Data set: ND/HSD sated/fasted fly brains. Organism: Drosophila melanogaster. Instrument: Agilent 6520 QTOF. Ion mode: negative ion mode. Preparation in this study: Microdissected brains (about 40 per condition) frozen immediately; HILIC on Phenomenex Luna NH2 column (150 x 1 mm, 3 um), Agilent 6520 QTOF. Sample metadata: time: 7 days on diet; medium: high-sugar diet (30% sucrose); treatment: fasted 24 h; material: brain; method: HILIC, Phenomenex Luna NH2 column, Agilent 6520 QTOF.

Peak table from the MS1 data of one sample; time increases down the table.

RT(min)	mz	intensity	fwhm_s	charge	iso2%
7.91	270.881	1.4e3	122	-	-
7.91	193.056	8.5e2	5	-	-
7.91	281.249	6.9e2	11	-	-
7.91	212.073	6.5e2	29	-	-
7.93	119.977	1.5e3	14	-	-
7.93	156.949	1.4e3	141	-	-
7.93	114.925	6.7e2	45	-	-
7.93	209.070	6.5e2	17	-	-
7.95	155.946	1.7e3	144	-	-
7.95	292.889	1.2e3	34	-	-
7.95	253.020	6.8e2	12	-	-
7.96	174.955	2.0e3	178	-	-
7.96	134.973	1.0e3	75	-	-
7.96	215.040	8.1e2	6	-	-
7.96	214.913	7.6e2	6	-	-
7.98	121.030	9.7e2	27	-	-
7.98	233.923	9.2e2	53	-	-
7.98	138.940	8.5e2	38	-	-
7.98	1034.989	6.7e2	67	-	-
8.00	94.981	7.3e2	15	-	-
8.01	206.008	9.6e2	7	-	-
8.03	134.971	1.1e3	33	-	-
8.03	152.936	7.8e2	22	-	-
8.06	98.952	1.1e3	60	-	-
8.10	261.057	1.0e3	46	-	-
8.10	235.181	9.2e2	9	-	-
8.10	138.944	8.0e2	10	-	-
8.10	234.920	7.8e2	6	-	-
8.13	503.160	7.3e2	31	-	-
8.15	185.026	7.2e2	16	-	-
8.18	286.911	2.0e3	116	-	-
8.18	119.976	8.6e2	8	-	-
8.20	435.084	7.4e2	28	-	-
8.21	285.046	1.1e3	23	-	-
8.21	115.077	7.7e2	15	-	-
8.21	315.253	7.7e2	14	-	-
8.23	1015.984	1.2e3	27	-	-
8.23	691.975	9.9e2	34	-	-
8.23	234.923	6.5e2	5	-	-
8.25	206.011	1.3e3	31	-	-
8.25	138.940	1.2e3	13	-	-
8.25	128.033	7.0e2	44	-	-
8.28	124.991	1.5e3	10	-	-
8.28	88.041	9.3e2	46	-	-
8.28	188.939	6.6e2	8	-	-
8.30	193.054	1.3e3	27	-	-
8.31	180.032	1.3e3	7	-	-
8.31	152.936	6.8e2	56	-	-
8.31	256.233	6.5e2	18	-	-
8.33	352.853	6.5e2	35	-	-
8.35	740.516	1.1e3	9	-	-
8.35	325.025	6.5e2	12	-	-
8.36	114.925	7.3e2	8	-	-
8.40	379.079	7.6e2	10	-	-
8.41	171.011	1.3e3	9	-	-
8.41	120.038	1.1e3	23	-	-
8.43	206.009	1.1e3	26	-	-
8.45	234.920	7.2e2	16	-	-
8.46	281.248	9.9e2	26	-	-
8.46	254.958	7.2e2	8	-	-
8.50	337.213	1.5e3	14	-	-
8.50	121.030	8.8e2	25	-	-
8.51	714.505	9.5e2	50	-	-
8.53	233.925	9.7e2	10	-	-
8.55	958.978	7.0e2	12	-	-
8.56	288.908	1.3e3	37	-	-
8.58	249.030	1.3e3	9	-	-
8.60	192.903	1.2e3	33	-	-
8.61	258.921	1.3e3	41	-	-
8.61	208.072	1.3e3	5	-	-
8.61	234.922	8.3e2	6	-	-
8.61	122.967	7.1e2	88	-	-
8.61	256.236	6.7e2	13	-	-
8.63	210.926	1.9e3	6	-	-
8.63	135.032	1.1e3	18	-	-
8.65	261.059	8.5e2	21	-	-
8.65	212.073	6.6e2	28	-	-
8.66	1031.977	7.5e2	21	-	-
8.70	958.973	7.5e2	71	-	-
8.73	134.972	9.6e2	35	-	-
8.73	199.169	8.3e2	42	-	-
8.76	233.044	1.3e3	14	-	-
8.76	859.532	7.7e2	34	-	-
8.76	235.179	7.4e2	20	-	-
8.76	133.991	7.2e2	6	-	-
8.76	188.937	7.0e2	36	-	-
8.78	341.110	1.4e3	19	-	-
8.78	254.906	1.1e3	27	-	-
8.78	285.046	9.5e2	30	-	-
8.78	254.958	8.4e2	5	-	-
8.83	247.045	1.8e3	6	-	-
8.83	208.070	1.2e3	31	-	-
8.83	176.928	1.2e3	93	-	-
8.83	177.041	9.0e2	23	-	-
8.83	94.981	8.2e2	47	-	-
8.85	286.910	1.8e3	27	-	-
8.85	132.936	1.4e3	64	-	-
8.85	258.919	1.3e3	11	-	-
8.85	233.922	9.9e2	15	-	-
8.86	270.880	1.1e3	29	-	-
8.86	254.902	8.5e2	21	-	-
8.86	235.183	7.4e2	24	-	-
8.88	258.921	1.3e3	14	-	-
8.88	485.295	6.6e2	11	-	-
8.88	171.008	6.5e2	33	-	-
8.90	585.339	1.8e3	8	1	-
8.91	539.138	9.0e2	31	-	-
8.91	857.517	7.1e2	28	-	-
8.93	598.310	2.0e3	12	-	-
8.95	98.952	1.2e3	63	-	-
8.95	188.983	1.0e3	10	-	-
9.00	341.107	1.3e3	26	-	-
9.00	1031.982	7.2e2	26	-	-
9.00	842.593	7.0e2	13	-	-
9.00	318.099	6.9e2	10	-	-
9.00	800.578	6.6e2	5	1	-
9.00	171.005	6.5e2	11	-	-
9.01	210.915	1.6e3	15	-	-
9.01	61.989	1.5e3	16	-	-
9.01	254.959	1.1e3	14	-	-
9.01	503.161	1.1e3	42	-	-
9.01	316.115	9.3e2	21	-	-
9.01	798.562	6.8e2	10	-	-
9.06	313.929	8.1e2	16	-	-
9.08	247.059	6.6e2	7	-	-
9.10	836.539	1.5e3	9	1	-
9.10	292.888	7.4e2	10	-	-
9.10	242.078	6.9e2	15	-	-
9.11	233.044	1.0e3	11	-	-
9.11	617.264	8.7e2	8	-	-
9.11	337.120	6.6e2	8	-	-
9.11	802.561	6.6e2	8	-	-
9.13	834.527	8.0e2	9	1	-
9.13	316.116	7.6e2	22	-	-
9.15	256.235	7.8e2	29	-	-
9.16	286.911	6.5e2	7	-	-
9.18	210.918	1.2e3	12	-	-
9.20	773.543	1.3e3	11	-	-
9.20	800.546	1.1e3	12	1	-
9.20	258.919	8.5e2	11	-	-
9.21	571.286	2.0e3	15	1	-
9.21	341.112	1.1e3	11	-	-
9.21	846.483	1.1e3	12	-	-
9.23	699.495	2.0e3	15	-	-
9.23	826.494	1.7e3	11	1	-
9.26	701.509	7.7e2	12	-	-
9.28	570.275	1.6e3	19	-	-
9.28	281.248	1.1e3	26	-	-
9.28	844.475	1.1e3	20	1	-
9.28	249.027	7.9e2	9	-	-
9.28	828.486	6.5e2	10	-	-
9.30	700.498	7.8e2	13	-	-
9.31	208.070	1.1e3	70	-	-
9.31	181.068	6.9e2	9	-	-
9.33	772.525	1.9e3	5	-	-
9.33	697.480	1.7e3	15	1	-
9.33	774.529	1.3e3	12	1	-
9.36	227.201	1.9e3	53	-	-
9.41	695.464	1.9e3	17	1	-
9.41	149.986	1.8e3	22	-	-
9.41	842.462	1.2e3	26	1	-
9.41	279.233	8.5e2	15	-	-
9.45	760.746	9.3e2	7	-	-
9.46	997.012	8.3e2	35	-	-
9.46	768.481	8.2e2	14	-	-
9.46	413.209	7.3e2	17	-	-
9.48	770.499	1.7e3	19	1	-
9.48	235.181	1.2e3	29	-	-
9.48	199.169	7.7e2	12	-	-
9.48	856.422	6.4e2	20	-	-
9.50	193.053	1.3e3	63	-	-
9.50	838.434	1.1e3	14	1	-
9.51	819.438	2.0e3	19	-	-
9.51	691.433	1.3e3	14	-	-
9.51	253.217	7.3e2	7	-	-
9.51	759.739	6.4e2	9	-	-
9.53	277.217	7.7e2	9	-	-
9.55	247.045	1.4e3	14	-	-
9.55	210.917	8.7e2	7	-	-
9.56	692.436	7.5e2	10	-	-
9.56	836.424	7.3e2	11	1	-
9.58	669.448	7.9e2	10	-	-
9.58	181.068	6.9e2	9	-	-
9.58	192.901	6.6e2	8	-	-
9.60	796.450	1.3e3	19	1	-
9.60	258.918	1.2e3	10	-	-
9.60	794.438	1.1e3	12	1	-
9.60	199.169	7.2e2	18	-	-
9.60	270.882	6.5e2	14	-	-
9.61	115.077	2.0e3	21	-	-
9.61	261.058	6.4e2	16	-	-
9.63	776.452	1.6e3	14	1	-
9.63	377.082	8.4e2	8	-	-
9.65	193.055	8.0e2	4	-	-
9.65	795.925	7.9e2	21	1	-
9.66	138.943	8.2e2	11	-	-
9.68	156.946	1.2e3	7	-	-
9.70	233.046	1.1e3	12	-	-
9.71	483.116	9.9e2	25	-	-
9.71	1030.020	8.6e2	13	-	-
9.73	288.909	1.3e3	26	-	-
9.73	138.939	1.1e3	13	-	-
9.75	728.449	2.0e3	13	1	-
9.75	210.924	1.6e3	34	-	-
9.75	341.107	1.0e3	43	-	-
9.76	270.882	9.7e2	14	-	-
9.78	173.955	1.6e3	10	-	-
9.78	336.900	9.2e2	43	-	-
9.78	706.464	7.3e2	10	-	-
9.80	174.952	1.1e3	9	-	-
9.81	193.052	1.3e3	23	-	-
9.81	728.546	9.9e2	12	-	-
9.81	138.943	8.0e2	6	-	-
9.83	997.012	7.3e2	25	-	-
9.83	310.898	6.6e2	9	-	-
9.85	188.939	8.4e2	26	-	-
9.85	726.541	7.6e2	75	-	-
9.86	233.043	9.8e2	10	-	-
9.86	192.903	9.6e2	32	-	-
9.86	325.019	7.9e2	40	-	-
9.86	256.238	7.7e2	12	-	-
9.88	234.921	1.0e3	33	-	-
9.91	171.137	1.5e3	88	-	-
9.91	122.967	9.2e2	23	-	-
9.91	138.940	8.8e2	17	-	-
9.91	1030.012	8.7e2	81	-	-
9.91	254.904	8.4e2	24	-	-
9.91	789.551	7.9e2	10	-	-
9.91	742.538	7.5e2	105	-	-
9.91	740.523	6.4e2	30	-	-
9.93	364.888	7.6e2	26	-	-
9.93	204.913	7.3e2	22	-	-
9.96	310.896	8.5e2	9	-	-
9.98	292.890	1.5e3	36	-	-
9.98	177.038	7.2e2	7	-	-
10.00	233.046	1.2e3	7	-	-
10.01	310.901	7.7e2	8	-	-
10.03	539.137	1.4e3	30	-	-
10.05	728.556	9.7e2	27	-	-
10.08	319.956	1.0e3	27	-	-
10.10	628.176	1.4e3	22	1	-
10.10	135.971	7.2e2	13	-	-
10.11	120.037	1.0e3	16	-	-
10.11	335.929	6.6e2	26	-	-
10.13	376.960	8.4e2	13	-	-
10.13	310.994	8.1e2	14	-	-
10.13	199.169	7.5e2	23	-	-
10.14	466.123	7.5e2	20	-	-
10.14	79.957	7.2e2	27	-	-
10.14	433.976	6.5e2	16	-	-
10.16	297.972	1.2e3	17	-	-
10.16	984.007	6.5e2	15	-	-
10.18	241.976	1.6e3	22	-	-
10.18	418.000	1.3e3	14	-	-
10.20	983.991	1.0e3	26	-	-
10.20	272.005	7.3e2	12	-	-
10.20	521.031	6.8e2	7	-	-
10.21	181.965	1.1e3	23	-	-
10.21	183.962	6.8e2	21	-	-
10.23	163.999	1.8e3	24	-	-
10.24	254.959	9.5e2	82	-	-
10.26	376.962	6.9e2	5	-	-
10.28	233.041	7.4e2	6	-	-
10.29	891.974	9.0e2	20	2	-
10.31	889.955	6.8e2	7	-	-
10.33	890.969	1.8e3	20	2	-
10.34	270.883	6.8e2	7	-	-
10.36	210.921	1.3e3	17	-	-
10.36	339.034	7.7e2	40	-	-
10.38	270.878	8.0e2	15	-	-
10.38	254.907	7.6e2	14	-	-
10.39	889.962	6.7e2	13	2	-
10.43	875.944	1.0e3	16	-	-
10.43	184.057	7.5e2	17	-	-
10.44	310.903	7.0e2	13	-	-
10.44	118.051	6.4e2	31	-	-
10.46	177.039	8.2e2	21	-	-
10.48	877.454	1.7e3	18	2	-
10.48	131.081	1.4e3	22	-	-
10.48	156.949	1.4e3	62	-	-
10.49	188.937	9.6e2	11	-	-
10.51	131.083	1.2e3	8	-	-
10.51	192.902	1.0e3	46	-	-
10.53	174.086	1.3e3	20	-	-
10.53	876.449	9.6e2	20	-	-
10.53	114.925	6.6e2	18	-	-
10.54	210.917	1.4e3	6	-	-
10.56	188.940	7.8e2	15	-	-
10.56	862.938	7.2e2	19	-	-
10.61	292.889	1.0e3	19	-	-
10.61	1030.012	9.3e2	129	-	-
10.61	336.899	8.5e2	33	-	-
10.63	781.488	8.2e2	5	-	-
10.64	174.082	1.0e3	6	-	-
10.66	270.883	8.1e2	7	-	-
10.68	171.138	1.1e3	71	-	-
10.68	364.890	7.1e2	19	-	-
10.69	210.921	1.4e3	17	-	-
10.69	128.036	8.4e2	20	-	-
10.69	292.059	7.4e2	12	-	-
10.71	254.957	1.2e3	8	-	-
10.73	127.051	1.8e3	21	-	-
10.73	283.261	1.0e3	9	-	-
10.73	203.021	9.5e2	24	-	-
10.74	188.936	7.6e2	9	-	-
10.78	121.029	1.4e3	25	-	-
10.78	313.112	7.3e2	18	-	-
10.78	263.036	7.3e2	12	-	-
10.79	993.012	1.0e3	21	1	-
10.79	319.023	7.1e2	12	-	-
10.81	183.016	1.3e3	24	-	-
10.81	256.236	9.0e2	11	-	-
10.83	210.924	1.3e3	15	-	-
10.83	176.928	1.2e3	56	-	-
10.86	283.263	1.2e3	8	-	-
10.86	285.099	1.1e3	73	-	-
10.88	292.892	1.8e3	56	-	-
10.88	155.946	1.3e3	69	-	-
10.88	254.959	1.1e3	11	-	-
10.89	156.951	1.4e3	14	-	-
10.89	254.905	1.1e3	33	-	-
10.89	992.501	9.7e2	14	1	-
10.91	199.170	7.9e2	20	-	-
10.93	325.019	9.4e2	52	-	-
10.93	177.036	8.2e2	5	-	-
10.93	978.998	8.1e2	20	2	-
10.94	173.957	1.9e3	58	-	-
10.94	193.052	1.0e3	19	-	-
10.98	258.922	1.1e3	19	-	-
10.98	270.883	9.4e2	25	-	-
10.99	967.997	9.2e2	44	-	-
10.99	978.496	7.6e2	18	2	-
11.01	210.920	1.3e3	10	-	-
11.06	983.987	9.7e2	13	-	-
11.06	135.970	8.6e2	5	-	-
11.06	120.036	7.6e2	45	-	-
11.11	172.060	7.2e2	20	-	-
11.13	208.070	6.5e2	28	-	-
11.14	310.899	8.8e2	48	-	-
11.16	270.879	9.4e2	21	-	-
11.19	210.923	1.4e3	14	-	-
11.19	192.902	8.2e2	16	-	-
11.19	336.899	8.1e2	13	-	-
11.24	807.993	6.7e2	18	-	-
11.26	258.920	9.3e2	26	-	-
11.26	701.189	8.9e2	29	-	-
11.26	310.895	7.8e2	16	-	-
11.28	135.972	6.9e2	10	-	-
11.28	666.216	6.6e2	21	-	-
11.29	173.957	1.8e3	16	-	-
11.29	325.020	6.4e2	12	-	-
11.31	283.264	1.1e3	57	-	-
11.31	121.029	7.7e2	27	-	-
11.33	98.952	1.2e3	24	-	-
11.34	138.942	1.4e3	26	-	-
11.34	210.919	1.2e3	6	-	-
11.34	204.913	1.2e3	23	-	-
11.34	234.925	1.2e3	6	-	-
11.36	177.039	7.6e2	11	-	-
11.38	156.949	1.5e3	27	-	-
11.38	254.957	1.5e3	15	-	-
11.39	134.972	1.1e3	78	-	-
11.41	188.938	1.9e3	14	-	-
11.41	233.043	1.0e3	11	-	-
11.43	122.967	1.4e3	42	-	-
11.43	246.896	1.1e3	17	-	-
11.43	228.931	6.5e2	10	-	-
11.48	230.917	1.2e3	18	-	-
11.49	249.037	1.5e3	7	-	-
11.49	325.020	9.9e2	7	-	-
11.49	198.961	9.1e2	24	-	-
11.51	194.941	1.1e3	7	-	-
11.51	232.999	7.4e2	4	-	-
11.51	240.883	6.6e2	10	-	-
11.53	131.046	1.4e3	11	-	-
11.53	310.903	9.5e2	6	-	-
11.53	366.886	7.2e2	10	-	-
11.53	287.910	6.9e2	9	-	-
11.54	364.888	1.3e3	8	-	-
11.54	233.924	1.3e3	88	-	-
11.54	352.858	8.6e2	11	-	-
11.54	214.919	6.8e2	9	-	-
11.54	285.101	6.6e2	20	-	-
11.56	212.021	1.6e3	38	-	-
11.56	234.922	1.1e3	40	-	-
11.56	524.298	1.1e3	10	-	-
11.56	198.963	8.3e2	16	-	-
11.56	214.915	6.5e2	9	-	-
11.58	288.907	1.9e3	17	-	-
11.58	256.852	1.3e3	21	-	-
11.59	272.006	8.2e2	14	-	-
11.61	200.889	8.8e2	21	-	-
11.64	258.848	1.4e3	16	-	-
11.64	314.813	7.8e2	14	-	-
11.66	198.892	1.4e3	15	-	-
11.66	249.033	1.1e3	18	-	-
11.68	210.931	1.7e3	33	-	-
11.68	691.976	6.9e2	30	-	-
11.68	222.937	6.8e2	15	-	-
11.69	155.066	1.1e3	8	-	-
